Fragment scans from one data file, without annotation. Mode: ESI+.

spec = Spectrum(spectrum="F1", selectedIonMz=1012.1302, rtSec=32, ions=[(405.0118, 85), (519.7186, 93), (622.6116, 84), (943.5729, 100)])

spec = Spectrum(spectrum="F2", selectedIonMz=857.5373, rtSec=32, ions=[(415.2545, 100), (459.2841, 90), (591.3731, 92), (716.1962, 67), (723.4437, 81)])

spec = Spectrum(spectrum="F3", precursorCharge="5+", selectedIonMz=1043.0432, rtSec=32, ions=[(1330.8936, 89), (3330.5508, 100), (3923.1035, 94), (4340.6973, 90)])

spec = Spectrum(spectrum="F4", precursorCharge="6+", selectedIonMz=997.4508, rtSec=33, ions=[(622.1543, 54), (1196.7280, 67), (1356.8400, 100), (3444.7964, 81)])

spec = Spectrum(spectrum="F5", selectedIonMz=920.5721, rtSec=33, ions=[(441.2700, 100), (497.4329, 67), (503.3091, 59), (531.0709, 60), (724.4755, 64), (865.8939, 74)])

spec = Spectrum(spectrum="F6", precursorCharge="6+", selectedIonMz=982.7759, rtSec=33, ions=[(458.7792, 93), (544.4641, 86), (1151.9966, 100)])

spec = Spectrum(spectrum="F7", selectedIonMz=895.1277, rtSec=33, ions=[(517.0007, 100)])

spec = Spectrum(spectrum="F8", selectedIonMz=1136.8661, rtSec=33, ions=[(408.5527, 100), (427.8666, 90)])

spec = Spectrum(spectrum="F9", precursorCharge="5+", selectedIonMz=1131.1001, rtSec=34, ions=[(687.9301, 76), (810.0557, 87), (990.0184, 88), (1230.9763, 88), (1451.3405, 94), (2648.9346, 100)])

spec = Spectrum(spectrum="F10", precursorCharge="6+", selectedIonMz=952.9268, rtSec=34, ions=[(435.7260, 56), (789.9040, 61), (3406.4790, 100), (3745.4158, 83), (4918.5806, 100)])

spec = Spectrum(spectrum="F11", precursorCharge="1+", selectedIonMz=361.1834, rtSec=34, ions=[(118.0114, 3), (137.9646, 3), (158.0928, 5), (169.9860, 5), (175.1192, 6), (214.0061, 37), (215.1153, 5), (228.8026, 3), (242.0015, 3), (343.1781, 3), (361.1821, 100)])

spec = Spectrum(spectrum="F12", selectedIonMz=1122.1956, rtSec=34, ions=[(501.6828, 83), (540.9546, 82), (710.7529, 100)])

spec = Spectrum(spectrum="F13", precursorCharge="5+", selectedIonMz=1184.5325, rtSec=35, ions=[(455.0480, 53), (552.7551, 65), (631.1884, 58), (869.0504, 75), (1096.5126, 76), (1737.8610, 83), (2034.2179, 100), (4572.2578, 86)])

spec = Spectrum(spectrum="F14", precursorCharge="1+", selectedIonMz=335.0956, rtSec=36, ions=[(80.9480, 100), (82.9450, 47), (90.9769, 30), (120.0034, 31), (140.0687, 17), (159.0399, 4), (160.0358, 7), (161.0374, 4), (169.9862, 48), (198.9750, 15), (208.8913, 13), (216.9235, 17), (218.9210, 7), (267.0002, 21), (335.0953, 67)])

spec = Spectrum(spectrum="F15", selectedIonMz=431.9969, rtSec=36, ions=[(158.9637, 4), (169.9859, 10), (226.9514, 4), (227.9552, 4), (374.0372, 100)])

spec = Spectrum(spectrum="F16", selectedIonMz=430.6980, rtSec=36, ions=[(90.9767, 37), (158.9642, 63), (226.9516, 100)])

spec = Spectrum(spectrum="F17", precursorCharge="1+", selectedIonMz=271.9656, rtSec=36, ions=[(214.0066, 100), (271.9653, 19)])

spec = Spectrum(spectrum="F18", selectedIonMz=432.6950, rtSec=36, ions=[(90.9766, 11), (104.1071, 10), (158.9641, 16), (160.0348, 5), (160.9688, 4), (169.9857, 10), (191.0409, 5), (198.9748, 4), (221.0191, 7), (226.9523, 15), (227.9553, 8), (228.9569, 9), (280.0924, 51), (374.0374, 100), (375.0399, 32)])

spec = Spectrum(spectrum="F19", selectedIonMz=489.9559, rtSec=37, ions=[(76.0590, 6), (82.9452, 8), (90.9768, 9), (124.0005, 8), (134.0186, 9), (149.9933, 49), (150.0141, 44), (158.9645, 12), (160.0347, 33), (161.8171, 8), (169.9866, 32), (216.9230, 50), (217.9261, 33), (226.9508, 59), (227.9557, 18), (228.0378, 12), (285.9932, 46), (295.9297, 9), (296.0236, 40), (370.0815, 10), (374.0368, 100), (416.0887, 8)])

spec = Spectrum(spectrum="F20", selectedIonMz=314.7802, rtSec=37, ions=[(134.0193, 12), (135.0030, 58), (184.0744, 4), (186.9122, 64), (246.8677, 100), (254.9001, 5)])

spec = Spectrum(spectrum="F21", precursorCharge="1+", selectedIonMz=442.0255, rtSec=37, ions=[(374.0374, 100)])

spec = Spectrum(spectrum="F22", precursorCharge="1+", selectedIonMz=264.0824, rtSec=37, ions=[(112.8960, 1), (134.0190, 23), (135.9776, 1), (146.9820, 5), (164.9299, 4), (168.9641, 8), (190.0090, 3), (206.0557, 26), (216.0609, 7), (228.0375, 11), (246.0715, 21), (264.0822, 100)])

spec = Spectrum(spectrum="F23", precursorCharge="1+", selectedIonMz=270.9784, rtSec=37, ions=[(135.0031, 100), (202.8863, 32), (220.8969, 9)])

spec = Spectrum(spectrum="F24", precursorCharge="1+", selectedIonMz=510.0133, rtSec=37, ions=[(169.9862, 5), (305.9611, 6), (374.0374, 100), (390.0111, 5), (396.0203, 16)])

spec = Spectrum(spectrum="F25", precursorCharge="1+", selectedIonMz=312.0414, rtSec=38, ions=[(164.9302, 22), (168.9641, 19), (176.0091, 11), (176.0291, 14), (176.0412, 26), (176.0659, 100), (184.9378, 77), (186.9120, 4), (228.0374, 29), (244.0112, 99), (244.8706, 10), (252.9253, 5)])

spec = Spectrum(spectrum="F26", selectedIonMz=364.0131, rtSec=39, ions=[(104.1071, 17), (168.9639, 25), (180.9042, 9), (228.0374, 100), (236.9516, 19), (280.0923, 15), (296.0255, 63), (296.0663, 28)])

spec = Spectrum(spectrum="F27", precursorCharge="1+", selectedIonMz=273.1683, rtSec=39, ions=[(273.1673, 100)])

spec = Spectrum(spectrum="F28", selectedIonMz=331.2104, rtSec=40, ions=[(98.9843, 2), (101.8561, 1), (201.0305, 1), (219.0831, 3), (262.8429, 2), (331.2096, 100)])

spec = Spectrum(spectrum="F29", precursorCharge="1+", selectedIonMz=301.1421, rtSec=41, ions=[(164.9293, 4), (180.9042, 40), (184.0736, 3), (186.9121, 2), (282.8523, 4), (301.1405, 100)])

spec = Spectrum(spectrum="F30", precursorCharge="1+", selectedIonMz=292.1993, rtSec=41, ions=[(118.0864, 100), (175.1192, 59)])

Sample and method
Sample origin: Homo sapiens
MS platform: Thermo Q Exactive Orbitrap
Strain: 22Rv1
Genotype: THEM6 knockout 2 (CRISPR)
Material: prostate cancer cells
Extract: butanol-methanol 1:1
This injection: condition: 22rv1_T6_KO2; chromatography: Reversed phase; Acquity CSH C18 (100 x 2.1mm, 1.7um)
Dataset: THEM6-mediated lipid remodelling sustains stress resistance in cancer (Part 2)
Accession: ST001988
